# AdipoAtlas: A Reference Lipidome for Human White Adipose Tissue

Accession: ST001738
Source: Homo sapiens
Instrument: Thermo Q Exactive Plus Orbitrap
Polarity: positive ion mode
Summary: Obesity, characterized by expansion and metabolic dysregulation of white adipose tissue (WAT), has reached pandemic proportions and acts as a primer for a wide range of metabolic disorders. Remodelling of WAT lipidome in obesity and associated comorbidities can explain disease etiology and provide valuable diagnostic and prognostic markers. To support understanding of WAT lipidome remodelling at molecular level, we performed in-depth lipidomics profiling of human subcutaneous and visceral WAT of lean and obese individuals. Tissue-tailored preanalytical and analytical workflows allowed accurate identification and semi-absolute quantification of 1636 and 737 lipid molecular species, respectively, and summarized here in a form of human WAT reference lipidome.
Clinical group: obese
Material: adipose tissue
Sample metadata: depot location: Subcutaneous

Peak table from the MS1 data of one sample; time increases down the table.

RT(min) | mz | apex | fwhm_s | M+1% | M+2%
1.40 | 920.711 | 6.9e5 | 6 | - | -
1.40 | 227.128 | 6.7e5 | 8 | - | -
1.40 | 247.154 | 6.6e5 | 4 | - | -
1.40 | 946.726 | 6.3e5 | 6 | - | -
1.40 | 230.175 | 5.9e5 | 4 | - | -
1.40 | 208.100 | 5.7e5 | 10 | - | -
1.40 | 458.823 | 5.5e5 | 4 | 40 | -
1.40 | 213.112 | 5.0e5 | 6 | - | -
1.48 | 371.227 | 3.3e6 | 8 | 22 | -
1.48 | 246.206 | 2.9e6 | 15 | 14 | -
1.48 | 266.165 | 2.4e6 | 11 | 17 | -
1.48 | 526.359 | 1.8e6 | 15 | 23 | -
1.48 | 441.330 | 1.6e6 | 6 | 56 | -
1.48 | 766.538 | 1.5e6 | 7 | 47 | -
1.48 | 192.124 | 1.5e6 | 11 | - | -
1.48 | 526.293 | 1.3e6 | 5 | 28 | -
1.48 | 165.051 | 1.3e6 | 19 | - | -
1.48 | 183.138 | 1.0e6 | 3 | - | -
1.48 | 323.181 | 9.4e5 | 12 | - | -
1.48 | 722.999 | 9.2e5 | 5 | 44 | -
1.48 | 794.570 | 8.5e5 | 5 | 63 | -
1.48 | 758.525 | 8.2e5 | 9 | - | -
1.48 | 792.553 | 7.7e5 | 5 | 53 | -
1.48 | 962.720 | 7.5e5 | 4 | 57 | -
1.48 | 592.354 | 6.6e5 | 9 | 36 | -
1.48 | 498.364 | 6.2e5 | 9 | 65 | -
1.48 | 544.303 | 6.1e5 | 3 | 40 | -
1.48 | 772.541 | 5.6e5 | 6 | 101 | -
1.48 | 936.705 | 5.5e5 | 6 | 53 | -
1.48 | 402.233 | 5.4e5 | 10 | - | -
1.48 | 205.091 | 5.0e5 | 12 | - | -
1.49 | 484.348 | 2.1e6 | 9 | 46 | -
1.49 | 458.322 | 9.2e5 | 10 | - | -
1.49 | 374.238 | 8.5e5 | 9 | - | -
1.49 | 446.260 | 6.6e5 | 21 | - | -
1.49 | 477.322 | 6.2e5 | 5 | - | -
1.49 | 448.337 | 6.1e5 | 9 | 60 | -
1.49 | 434.322 | 4.8e5 | 4 | - | -
1.52 | 185.117 | 6.0e5 | 8 | - | -
1.52 | 198.149 | 5.9e5 | 6 | - | -
1.53 | 409.183 | 3.4e6 | 3 | 18 | -
1.53 | 349.183 | 5.9e5 | 3 | - | -
1.55 | 537.231 | 5.7e5 | 3 | - | -
1.55 | 359.205 | 5.0e5 | 10 | - | -
1.58 | 358.201 | 1.9e6 | 9 | - | -
1.58 | 922.630 | 7.5e5 | 6 | - | -
1.58 | 759.027 | 7.0e5 | 10 | - | -
1.59 | 744.510 | 1.2e6 | 10 | 34 | -
1.59 | 562.387 | 5.1e5 | 7 | 23 | -
1.64 | 393.209 | 1.8e6 | 2 | - | -
1.64 | 438.239 | 1.7e6 | 3 | - | -
1.64 | 217.105 | 8.8e5 | 3 | - | -
1.64 | 537.231 | 7.5e5 | 3 | - | -
1.64 | 278.186 | 6.6e5 | 8 | 38 | -
1.65 | 215.089 | 7.4e5 | 7 | - | -
1.65 | 173.079 | 5.9e5 | 3 | - | -
1.65 | 261.131 | 4.8e5 | 4 | - | -
1.65 | 548.372 | 1.3e6 | 8 | - | -
1.65 | 463.343 | 1.2e6 | 14 | 58 | -
1.66 | 156.077 | 8.9e5 | 3 | - | -
1.68 | 521.257 | 3.4e6 | 2 | 25 | -
1.68 | 460.312 | 1.3e6 | 2 | 22 | -
1.68 | 415.254 | 1.0e6 | 7 | 16 | -
1.68 | 548.874 | 8.9e5 | 7 | - | -
1.68 | 581.257 | 8.3e5 | 2 | - | -
1.68 | 537.231 | 8.1e5 | 2 | - | -
1.68 | 480.335 | 5.7e5 | 11 | - | -
1.69 | 506.361 | 1.1e6 | 8 | 55 | -
1.69 | 745.012 | 8.6e5 | 8 | 20 | -
1.71 | 534.858 | 2.0e6 | 11 | - | -
1.71 | 781.040 | 7.2e5 | 12 | - | -
1.71 | 794.554 | 5.7e5 | 8 | 90 | -
1.71 | 493.349 | 5.0e5 | 9 | - | -
1.73 | 453.210 | 3.7e6 | 2 | 19 | -
1.73 | 534.356 | 3.6e6 | 11 | 18 | -
1.73 | 492.345 | 3.3e6 | 10 | 51 | -
1.73 | 296.170 | 2.2e6 | 5 | 10 | -
1.73 | 350.196 | 1.6e6 | 17 | - | -
1.73 | 268.263 | 1.5e6 | 8 | - | -
1.73 | 766.523 | 1.5e6 | 10 | 85 | -
1.73 | 340.259 | 1.1e6 | 25 | - | -
1.73 | 780.539 | 1.1e6 | 7 | 36 | -
1.73 | 169.086 | 8.7e5 | 7 | - | -
1.73 | 499.335 | 8.4e5 | 10 | 61 | -
1.73 | 202.000 | 7.9e5 | 22 | - | -
1.73 | 185.065 | 7.8e5 | 4 | - | -
1.73 | 367.207 | 7.2e5 | 10 | 18 | -
1.73 | 203.996 | 6.8e5 | 4 | - | -
1.73 | 418.265 | 6.0e5 | 10 | - | -
1.73 | 157.086 | 5.9e5 | 2 | - | -
1.73 | 817.069 | 5.2e5 | 9 | - | -
1.74 | 217.050 | 5.0e5 | 28 | - | -
1.77 | 199.039 | 3.0e6 | 29 | - | -
1.77 | 157.086 | 1.4e6 | 3 | 10 | -
1.77 | 485.356 | 9.8e5 | 8 | - | -
1.77 | 176.023 | 7.9e5 | 27 | - | -
1.77 | 201.072 | 6.1e5 | 27 | - | -
1.77 | 197.078 | 5.4e5 | 10 | - | -
1.77 | 162.969 | 5.4e5 | 22 | - | -
1.77 | 176.983 | 4.8e5 | 51 | - | -
1.78 | 212.074 | 2.7e6 | 63 | - | -
1.80 | 497.236 | 3.7e6 | 2 | - | -
1.80 | 199.999 | 3.4e6 | 12 | - | -
1.80 | 165.051 | 2.2e6 | 13 | 6 | 13
1.80 | 431.313 | 1.7e6 | 3 | 32 | -
1.80 | 183.061 | 1.5e6 | 26 | - | -
1.80 | 581.257 | 1.3e6 | 2 | 33 | -
1.80 | 788.536 | 1.2e6 | 6 | 87 | -
1.80 | 521.348 | 1.1e6 | 9 | - | -
1.80 | 802.552 | 9.6e5 | 4 | 90 | -
1.80 | 570.385 | 8.1e5 | 3 | 52 | -
1.80 | 648.380 | 7.9e5 | 3 | 35 | -
1.80 | 834.681 | 7.3e5 | 3 | - | -
1.80 | 504.338 | 7.2e5 | 3 | - | -
1.80 | 454.389 | 6.4e5 | 4 | 29 | -
1.80 | 816.567 | 6.1e5 | 4 | 47 | -
1.80 | 490.286 | 6.1e5 | 12 | - | -
1.80 | 588.359 | 6.1e5 | 2 | - | -
1.80 | 235.012 | 6.0e5 | 2 | - | -
1.80 | 708.613 | 5.8e5 | 5 | 40 | -
1.80 | 502.348 | 5.7e5 | 8 | - | -
1.80 | 201.997 | 4.9e5 | 27 | - | -
1.80 | 485.858 | 4.8e5 | 3 | - | -
1.82 | 175.985 | 2.1e6 | 13 | - | -
1.83 | 157.086 | 1.1e6 | 3 | 8 | -
1.84 | 165.077 | 1.2e6 | 5 | - | -
1.90 | 514.359 | 1.6e6 | 6 | 52 | -
1.91 | 556.369 | 1.7e6 | 10 | 69 | -
1.91 | 581.257 | 8.7e5 | 2 | - | -
1.91 | 504.338 | 6.7e5 | 3 | - | -
1.91 | 170.118 | 6.2e5 | 5 | - | -
1.91 | 528.374 | 5.7e5 | 7 | - | -
1.91 | 625.283 | 5.7e5 | 2 | - | -
1.91 | 330.337 | 5.2e5 | 6 | - | -
1.91 | 838.580 | 4.9e5 | 5 | 78 | -
1.94 | 158.027 | 3.1e6 | 3 | - | -
1.94 | 328.321 | 1.6e6 | 7 | 25 | -
1.94 | 392.300 | 6.9e5 | 5 | 21 | -
1.94 | 521.850 | 5.8e5 | 19 | - | -
1.95 | 300.297 | 2.0e6 | 5 | - | -
1.95 | 314.305 | 1.9e6 | 10 | 21 | -
1.95 | 300.280 | 1.2e6 | 3 | - | -
1.95 | 811.051 | 6.9e5 | 6 | 58 | -
1.95 | 289.293 | 6.2e5 | 11 | - | -
1.95 | 824.565 | 6.1e5 | 6 | 117 | -
1.96 | 300.277 | 7.7e5 | 6 | - | -
1.96 | 507.369 | 5.4e5 | 10 | 46 | -
1.96 | 300.274 | 4.8e5 | 9 | - | -
1.97 | 497.236 | 2.6e6 | 2 | - | -
1.97 | 273.117 | 1.9e6 | 2 | - | -
1.97 | 625.283 | 1.7e6 | 2 | - | -
1.97 | 264.232 | 1.4e6 | 7 | - | -
1.97 | 581.257 | 5.4e5 | 3 | - | -
1.97 | 214.161 | 5.3e5 | 8 | - | -
1.97 | 229.091 | 4.9e5 | 4 | - | -
1.98 | 158.092 | 1.2e6 | 2 | - | -
1.98 | 167.093 | 1.0e6 | 3 | - | -
1.98 | 204.124 | 9.2e5 | 2 | - | -
1.98 | 300.301 | 8.7e5 | 8 | - | -
1.98 | 206.140 | 8.0e5 | 2 | - | -
1.98 | 231.135 | 6.5e5 | 2 | - | -
1.98 | 206.104 | 5.6e5 | 2 | - | -
1.98 | 282.271 | 5.1e5 | 5 | - | -
1.98 | 169.145 | 4.9e5 | 2 | - | -
2.01 | 364.269 | 1.8e6 | 5 | 14 | -
2.01 | 326.305 | 9.5e5 | 8 | - | -
2.02 | 158.012 | 3.0e6 | 9 | - | -
2.02 | 212.074 | 2.4e6 | 10 | 15 | -
2.02 | 543.361 | 1.2e6 | 4 | - | -
2.02 | 322.272 | 9.3e5 | 9 | - | -
2.02 | 252.268 | 8.7e5 | 4 | 22 | -
2.02 | 156.077 | 7.7e5 | 3 | - | -
2.02 | 301.286 | 7.2e5 | 3 | - | -
2.02 | 416.230 | 5.9e5 | 8 | 27 | 45
2.02 | 347.243 | 5.4e5 | 3 | - | -
2.03 | 219.174 | 5.4e5 | 8 | - | -
2.03 | 284.258 | 5.4e5 | 4 | 27 | -
2.04 | 158.027 | 3.5e6 | 8 | - | -
2.04 | 151.098 | 3.4e6 | 17 | - | -
2.04 | 153.113 | 2.6e6 | 4 | - | -
2.04 | 165.114 | 2.5e6 | 7 | - | -
2.04 | 251.135 | 2.1e6 | 12 | 10 | -
2.04 | 175.985 | 2.1e6 | 17 | - | -
2.04 | 191.103 | 1.7e6 | 12 | 9 | -
2.04 | 192.124 | 1.3e6 | 14 | - | -
2.04 | 167.093 | 1.1e6 | 3 | - | -
2.04 | 152.118 | 8.0e5 | 3 | - | -
2.04 | 316.285 | 6.1e5 | 6 | - | -
2.04 | 164.093 | 5.4e5 | 3 | - | -
2.04 | 625.283 | 3.4e6 | 2 | - | -
2.04 | 159.970 | 3.2e6 | 9 | - | -
2.04 | 481.262 | 1.6e6 | 2 | - | -
2.04 | 273.117 | 1.4e6 | 2 | - | -
2.04 | 165.051 | 1.4e6 | 20 | - | -
2.04 | 171.101 | 8.6e5 | 6 | - | -
2.04 | 301.286 | 7.5e5 | 4 | - | -
2.04 | 565.283 | 7.3e5 | 4 | - | -
2.04 | 275.277 | 6.4e5 | 8 | - | -
2.04 | 300.303 | 5.5e5 | 6 | - | -
2.04 | 369.225 | 5.0e5 | 6 | - | -
2.07 | 171.102 | 7.4e5 | 6 | - | -
2.10 | 248.222 | 3.0e6 | 12 | - | -
2.10 | 273.117 | 1.8e6 | 2 | - | -
2.10 | 548.364 | 1.6e6 | 3 | - | -
2.10 | 810.549 | 1.2e6 | 3 | 83 | -
2.10 | 692.406 | 1.2e6 | 2 | 37 | -
2.10 | 632.385 | 1.0e6 | 2 | - | -
2.10 | 578.884 | 8.1e5 | 12 | - | -
2.10 | 543.863 | 7.5e5 | 24 | - | -
2.10 | 824.565 | 7.5e5 | 6 | 76 | -
2.10 | 565.283 | 7.2e5 | 3 | - | -
2.10 | 846.578 | 7.1e5 | 7 | 41 | -
2.10 | 534.312 | 6.8e5 | 8 | 23 | -
2.10 | 789.037 | 6.2e5 | 3 | - | -
2.10 | 583.293 | 5.8e5 | 4 | - | -
2.10 | 252.268 | 5.5e5 | 2 | - | -
2.10 | 550.387 | 5.4e5 | 3 | 46 | -
2.10 | 539.267 | 5.3e5 | 3 | - | -
2.10 | 175.098 | 1.9e6 | 3 | - | -
2.11 | 300.281 | 5.5e5 | 7 | - | -
2.16 | 203.183 | 1.8e6 | 3 | - | -
2.16 | 536.372 | 1.1e6 | 8 | 67 | -
2.16 | 272.185 | 3.1e6 | 6 | 14 | -
2.16 | 625.283 | 2.3e6 | 2 | - | -
2.16 | 653.335 | 2.2e6 | 3 | 29 | -
2.16 | 548.364 | 1.4e6 | 3 | - | -
2.16 | 571.429 | 6.5e5 | 5 | 21 | -
2.16 | 278.211 | 6.1e5 | 12 | - | -
2.16 | 539.267 | 5.5e5 | 3 | - | -
2.18 | 578.382 | 1.3e6 | 7 | - | -
2.18 | 419.775 | 5.5e5 | 6 | 50 | -
2.19 | 246.243 | 1.7e6 | 6 | 16 | -
2.24 | 161.968 | 5.4e5 | 7 | - | -
2.26 | 579.390 | 5.9e5 | 5 | - | -
2.27 | 312.202 | 1.0e6 | 4 | - | -
2.28 | 525.288 | 2.4e6 | 3 | - | -
2.28 | 669.309 | 2.3e6 | 2 | - | -
2.28 | 541.262 | 1.2e6 | 3 | - | -
2.28 | 609.309 | 1.2e6 | 4 | - | -
2.30 | 569.315 | 2.1e6 | 3 | 30 | -
2.30 | 585.288 | 1.0e6 | 3 | - | -
2.30 | 670.313 | 7.0e5 | 4 | - | -
2.31 | 288.290 | 3.7e6 | 3 | - | -
2.31 | 324.694 | 2.3e6 | 3 | 33 | -
2.31 | 317.143 | 2.1e6 | 2 | - | -
2.31 | 295.161 | 2.1e6 | 9 | - | -
2.31 | 218.211 | 1.7e6 | 6 | 16 | -
2.31 | 235.129 | 1.4e6 | 3 | - | -
2.31 | 587.388 | 1.1e6 | 2 | 29 | -
2.31 | 304.263 | 1.1e6 | 7 | 22 | -
2.31 | 565.876 | 1.1e6 | 2 | 38 | -
2.31 | 183.062 | 1.0e6 | 16 | - | -
2.31 | 832.562 | 1.0e6 | 2 | 71 | -
2.31 | 601.403 | 6.9e5 | 2 | - | -
2.31 | 464.358 | 6.7e5 | 2 | - | -
2.31 | 578.338 | 6.2e5 | 2 | 29 | -
2.31 | 335.685 | 6.1e5 | 3 | 36 | -
2.31 | 164.093 | 5.7e5 | 3 | - | -
2.31 | 579.892 | 5.0e5 | 2 | - | -
2.33 | 212.074 | 3.0e6 | 16 | - | -
2.37 | 614.411 | 5.1e5 | 4 | - | -
2.38 | 655.341 | 5.1e5 | 4 | - | -
2.39 | 669.309 | 2.5e6 | 4 | 28 | -
2.41 | 317.143 | 2.7e6 | 5 | - | -
2.41 | 592.390 | 1.8e6 | 3 | 29 | 10
2.41 | 192.123 | 1.5e6 | 6 | - | -
2.41 | 436.327 | 1.3e6 | 4 | 21 | -
2.41 | 600.395 | 1.2e6 | 4 | 55 | -
2.41 | 431.198 | 1.2e6 | 3 | 24 | -
2.41 | 832.562 | 1.1e6 | 5 | 90 | -
2.41 | 558.385 | 1.1e6 | 3 | 49 | -
2.41 | 560.328 | 1.1e6 | 5 | 25 | -
2.41 | 601.403 | 9.6e5 | 8 | 57 | -
2.41 | 555.364 | 8.8e5 | 3 | - | -
2.41 | 441.282 | 7.7e5 | 5 | 31 | -
2.41 | 846.578 | 7.5e5 | 4 | 72 | -
2.41 | 676.411 | 7.2e5 | 6 | 32 | -
2.41 | 593.442 | 6.7e5 | 4 | 72 | -
2.41 | 868.591 | 5.6e5 | 5 | 92 | -
2.41 | 810.549 | 5.5e5 | 4 | 53 | -
2.42 | 278.186 | 1.9e6 | 4 | 31 | -
2.42 | 565.374 | 1.8e6 | 5 | 61 | -
2.42 | 578.338 | 7.5e5 | 5 | - | -
2.42 | 579.390 | 7.1e5 | 5 | 72 | -
2.42 | 556.369 | 5.6e5 | 3 | 42 | -
2.42 | 736.432 | 5.3e5 | 8 | 37 | -
2.42 | 788.536 | 4.9e5 | 5 | 99 | -
2.42 | 377.233 | 1.1e6 | 4 | 36 | -
2.42 | 183.102 | 7.1e5 | 5 | - | -
2.42 | 164.093 | 6.6e5 | 7 | - | -
2.45 | 212.074 | 3.2e6 | 38 | - | -
2.45 | 161.082 | 2.1e6 | 4 | 12 | -
2.45 | 179.093 | 1.6e6 | 4 | - | -
2.49 | 154.098 | 1.6e6 | 29 | - | -
2.49 | 244.227 | 5.0e5 | 3 | - | -
2.50 | 188.093 | 8.9e5 | 7 | - | -
2.51 | 161.082 | 2.6e6 | 4 | - | -
2.51 | 165.077 | 2.0e6 | 4 | - | -
2.51 | 223.064 | 7.5e5 | 3 | - | -
2.51 | 177.077 | 5.8e5 | 4 | - | -
2.51 | 159.067 | 5.1e5 | 3 | - | -
2.52 | 697.361 | 8.0e5 | 3 | - | -
2.53 | 413.251 | 1.9e6 | 4 | 21 | -
2.53 | 314.232 | 5.7e5 | 5 | - | -
2.54 | 408.295 | 3.6e6 | 5 | 21 | -
2.55 | 175.985 | 1.7e6 | 5 | - | -
2.55 | 177.981 | 5.9e5 | 5 | - | -
2.55 | 176.023 | 5.2e5 | 4 | - | -
2.56 | 569.315 | 1.3e6 | 2 | - | -
2.56 | 653.335 | 7.8e5 | 2 | - | -
2.58 | 158.013 | 2.7e6 | 6 | - | -
2.58 | 159.970 | 2.6e6 | 6 | - | -
2.58 | 587.388 | 2.4e6 | 6 | - | -
2.58 | 158.973 | 1.2e6 | 6 | - | -
2.59 | 323.472 | 6.9e5 | 3 | 30 | -
2.60 | 601.403 | 7.9e5 | 6 | 66 | -
2.60 | 398.342 | 7.0e5 | 3 | 29 | -
2.60 | 615.455 | 6.5e5 | 3 | 62 | -
2.60 | 430.961 | 6.1e5 | 4 | 91 | -
2.60 | 578.338 | 5.9e5 | 4 | - | -
2.60 | 810.549 | 5.0e5 | 4 | 86 | -
2.61 | 208.097 | 6.2e5 | 3 | - | -
2.62 | 360.175 | 8.0e5 | 3 | 32 | -
2.63 | 357.698 | 1.9e6 | 3 | 33 | -
2.64 | 587.889 | 1.4e6 | 4 | 40 | -
2.64 | 623.416 | 1.2e6 | 4 | 68 | -
2.64 | 338.193 | 1.2e6 | 3 | 29 | -
2.64 | 313.209 | 1.0e6 | 3 | 27 | -
2.64 | 304.696 | 9.9e5 | 3 | 26 | -
2.64 | 604.354 | 8.3e5 | 4 | 29 | -
2.64 | 315.687 | 7.0e5 | 3 | 38 | -
2.64 | 622.364 | 6.5e5 | 3 | 32 | -
2.64 | 349.184 | 6.0e5 | 4 | 45 | -
2.64 | 868.591 | 5.3e5 | 3 | 110 | -
2.64 | 637.432 | 4.8e5 | 3 | - | -
2.65 | 713.335 | 2.8e6 | 2 | 41 | -
2.65 | 636.416 | 1.3e6 | 2 | - | -
2.65 | 720.437 | 8.0e5 | 2 | - | -
2.65 | 854.575 | 7.3e5 | 3 | 95 | -
2.65 | 876.588 | 6.4e5 | 3 | 97 | -
2.65 | 609.309 | 5.0e5 | 4 | - | -
2.66 | 192.124 | 2.3e6 | 6 | - | -
2.66 | 167.129 | 1.9e6 | 6 | - | -
2.66 | 179.129 | 1.3e6 | 6 | - | -
2.66 | 206.140 | 1.2e6 | 5 | - | -
2.66 | 180.124 | 1.1e6 | 6 | - | -
2.66 | 194.140 | 1.1e6 | 6 | - | -
2.66 | 164.093 | 7.2e5 | 10 | - | -
2.66 | 191.129 | 6.2e5 | 9 | - | -
2.66 | 164.118 | 5.7e5 | 13 | - | -
2.66 | 243.135 | 5.0e5 | 8 | - | -
2.68 | 361.169 | 3.4e6 | 3 | 12 | -
2.68 | 713.335 | 2.7e6 | 2 | - | -
2.68 | 360.175 | 5.8e5 | 2 | - | -
2.69 | 609.401 | 2.3e6 | 3 | 67 | -
2.69 | 339.187 | 2.1e6 | 9 | - | -
2.69 | 279.155 | 2.0e6 | 6 | 11 | -
2.69 | 270.279 | 1.4e6 | 3 | - | -
2.69 | 286.274 | 1.0e6 | 6 | - | -
2.69 | 156.077 | 8.5e5 | 29 | - | -
2.69 | 336.568 | 7.9e5 | 3 | 70 | -
2.69 | 153.077 | 7.0e5 | 17 | - | -
2.69 | 236.149 | 6.8e5 | 3 | - | -
2.69 | 302.305 | 6.6e5 | 3 | 26 | -
2.69 | 166.098 | 6.5e5 | 35 | - | -
2.69 | 150.103 | 6.4e5 | 13 | - | -
2.69 | 218.140 | 6.3e5 | 6 | - | -
2.69 | 162.103 | 6.2e5 | 10 | - | -
2.69 | 164.101 | 6.0e5 | 26 | - | -
2.69 | 208.156 | 5.9e5 | 3 | - | -
2.69 | 504.348 | 4.9e5 | 3 | 65 | -
2.70 | 190.109 | 2.1e6 | 10 | 14 | -
2.70 | 178.109 | 2.1e6 | 6 | - | -
2.70 | 176.093 | 1.8e6 | 3 | 8 | -
2.70 | 177.114 | 1.7e6 | 7 | 11 | -
2.70 | 175.098 | 1.6e6 | 10 | - | -
2.70 | 204.124 | 1.6e6 | 6 | 11 | -
2.70 | 167.093 | 1.5e6 | 17 | 9 | -
2.70 | 202.109 | 1.5e6 | 13 | 10 | -
2.70 | 152.082 | 1.1e6 | 16 | - | -
2.70 | 155.129 | 1.1e6 | 6 | - | -
2.70 | 152.118 | 1.0e6 | 6 | - | -
2.70 | 217.120 | 9.6e5 | 9 | - | -
2.70 | 189.113 | 9.4e5 | 13 | - | -
2.70 | 181.108 | 9.3e5 | 15 | - | -
2.70 | 188.093 | 8.7e5 | 10 | 12 | 13
2.70 | 231.135 | 8.7e5 | 3 | 13 | -
2.70 | 158.092 | 8.3e5 | 6 | - | -
2.70 | 399.246 | 8.2e5 | 6 | 51 | -
2.70 | 229.120 | 7.9e5 | 3 | - | -
2.70 | 200.093 | 7.4e5 | 11 | - | -
2.70 | 216.124 | 7.2e5 | 10 | - | -
2.70 | 206.104 | 6.7e5 | 6 | - | -
2.70 | 233.151 | 6.5e5 | 6 | - | -
2.70 | 169.145 | 6.1e5 | 3 | - | -
2.70 | 181.145 | 5.9e5 | 9 | - | -
2.70 | 208.119 | 5.8e5 | 6 | - | -
2.70 | 193.108 | 5.7e5 | 6 | - | -
2.70 | 220.119 | 5.2e5 | 3 | - | -
2.71 | 197.001 | 9.9e5 | 3 | - | -
